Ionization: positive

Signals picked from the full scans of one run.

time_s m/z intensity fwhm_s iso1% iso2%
1049 690.537 6.2e1 3 - -
1050 655.577 1.5e2 12 - -
1050 645.499 1.3e2 5 - -
1050 701.678 8.9e1 12 - -
1050 736.660 7.0e1 3 - -
1050 732.732 6.6e1 10 - -
1050 370.352 6.3e1 3 - -
1050 597.504 1.5e2 9 - -
1050 692.703 1.3e2 10 - -
1050 612.642 1.2e2 4 - -
1050 679.689 1.1e2 14 - -
1050 511.395 9.0e1 5 - -
1050 533.368 7.5e1 14 - -
1050 1078.950 5.4e1 3 - -
1051 726.657 1.4e2 8 - -
1051 584.622 1.3e2 5 - -
1051 626.665 8.6e1 4 - -
1051 1068.954 8.3e1 4 - -
1051 455.352 8.2e1 4 - -
1051 703.686 7.5e1 9 - -
1051 647.489 6.4e1 5 - -
1051 673.645 1.5e2 29 - -
1051 568.478 1.4e2 10 - -
1051 471.372 1.1e2 13 - -
1051 697.634 9.1e1 6 - -
1051 352.306 7.3e1 9 - -
1051 470.376 7.1e1 6 - -
1052 710.642 1.3e2 8 - -
1052 528.559 1.2e2 4 - -
1052 718.713 1.2e2 10 - -
1052 695.573 9.1e1 4 - -
1052 352.309 6.7e1 7 - -
1052 786.626 6.5e1 5 - -
1052 1033.888 5.3e1 4 - -
1052 514.433 1.9e2 7 - -
1052 425.382 1.8e2 10 - -
1052 391.296 1.8e2 10 - -
1052 459.368 1.7e2 10 - -
1052 671.520 1.6e2 3 - -
1052 381.330 1.1e2 16 - -
1052 418.348 9.7e1 5 - -
1052 732.571 7.7e1 6 - -
1052 673.512 6.0e1 5 - -
1052 599.637 5.5e1 8 - -
1052 377.306 4.9e1 6 - -
1053 659.631 2.0e2 37 - -
1053 397.351 1.9e2 6 - -
1053 613.532 1.7e2 11 - -
1053 629.574 1.7e2 5 - -
1053 431.340 1.5e2 9 - -
1053 541.449 1.3e2 3 - -
1053 555.466 1.3e2 6 - -
1053 730.717 9.9e1 22 - -
1053 458.377 9.7e1 15 - -
1053 672.515 8.4e1 8 - -
1053 273.171 7.3e1 5 - -
1053 370.348 6.5e1 11 - -
1053 420.362 1.9e2 3 - -
1053 434.378 1.8e2 84 - -
1053 486.407 1.6e2 32 - -
1053 393.322 1.3e2 16 - -
1053 441.423 1.3e2 2 - -
1053 497.382 9.2e1 4 - -
1053 719.550 7.5e1 5 - -
1054 678.691 2.0e2 3 - -
1054 712.636 1.8e2 4 - -
1054 713.658 8.6e1 3 - -
1054 1038.923 6.9e1 13 - -
1054 1086.980 4.9e1 5 - -
1054 692.696 1.7e2 10 - -
1054 499.408 1.5e2 11 - -
1054 704.553 1.1e2 13 72 -
1054 750.691 6.8e1 5 - -
1054 1024.897 6.2e1 8 - -
1054 996.871 5.9e1 8 - -
1055 663.662 2.0e2 22 - -
1055 470.473 1.7e2 6 - -
1055 441.336 1.2e2 4 - -
1055 683.605 1.2e2 11 - -
1055 413.389 7.1e1 4 - -
1055 717.706 7.0e1 11 - -
1055 684.199 6.1e1 5 - -
1055 472.487 5.4e1 3 - -
1055 455.436 1.5e2 7 - -
1055 523.857 9.7e1 3 - -
1055 663.472 8.4e1 6 - -
1055 744.585 7.2e1 3 - -
1055 1006.872 5.2e1 6 - -
1056 102.131 1.7e2 84 - -
1056 426.409 1.7e2 15 - -
1056 714.683 1.4e2 6 - -
1056 747.578 8.4e1 5 - -
1056 651.523 7.9e1 4 - -
1056 745.590 6.6e1 7 - -
1056 482.833 5.9e1 7 - -
1056 429.324 1.5e2 32 - -
1056 687.648 1.1e2 3 - -
1056 612.650 1.1e2 6 - -
1056 499.503 9.3e1 7 - -
1056 724.648 9.3e1 2 - -
